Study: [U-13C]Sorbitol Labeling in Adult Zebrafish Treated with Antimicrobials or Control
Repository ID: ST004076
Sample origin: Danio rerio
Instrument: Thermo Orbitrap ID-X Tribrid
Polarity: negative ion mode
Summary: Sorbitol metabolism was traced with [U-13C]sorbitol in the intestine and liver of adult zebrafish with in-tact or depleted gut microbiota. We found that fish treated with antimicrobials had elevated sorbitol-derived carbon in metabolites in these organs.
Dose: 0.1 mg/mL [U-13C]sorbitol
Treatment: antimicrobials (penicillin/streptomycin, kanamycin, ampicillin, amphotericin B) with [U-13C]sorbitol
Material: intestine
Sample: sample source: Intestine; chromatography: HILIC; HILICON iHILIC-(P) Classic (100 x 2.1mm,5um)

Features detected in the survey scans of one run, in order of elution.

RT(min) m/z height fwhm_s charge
1.32 269.212 1.2e4 4 -
1.32 193.087 6.3e3 10 -
1.32 282.242 5.9e3 3 -
1.32 169.098 5.8e3 2 -
1.32 285.207 2.0e4 6 -
1.32 297.243 1.4e4 6 -
1.32 247.170 1.4e4 5 -
1.32 223.134 8.1e3 8 -
1.32 257.175 7.5e3 10 -
1.32 866.505 5.8e3 4 -
1.32 179.107 4.8e3 5 -
1.32 406.263 4.7e3 2 -
1.32 223.170 4.5e3 3 -
1.33 197.118 1.0e5 5 1
1.33 328.159 4.3e4 5 1
1.33 330.138 3.9e4 6 -
1.33 890.591 2.2e4 7 1
1.33 892.606 1.4e4 5 1
1.33 452.211 1.1e4 5 -
1.33 251.165 7.9e3 7 -
1.33 426.232 7.9e3 5 -
1.33 255.124 7.6e3 8 -
1.33 404.247 6.4e3 5 -
1.33 540.300 5.8e3 3 -
1.33 119.039 5.7e3 3 -
1.34 450.232 2.2e4 9 -
1.34 422.201 1.3e4 6 -
1.34 153.128 9.6e3 5 -
1.34 378.175 6.4e3 6 -
1.34 101.061 6.1e3 3 -
1.34 410.200 5.3e3 4 -
1.34 823.569 5.3e3 4 -
1.35 454.227 1.2e5 4 1
1.35 864.576 1.1e5 6 1
1.35 378.232 3.6e4 4 1
1.35 424.216 2.8e4 7 1
1.35 844.606 2.5e4 4 1
1.35 788.523 2.5e4 5 1
1.35 850.596 2.2e4 5 1
1.35 774.544 1.9e4 5 1
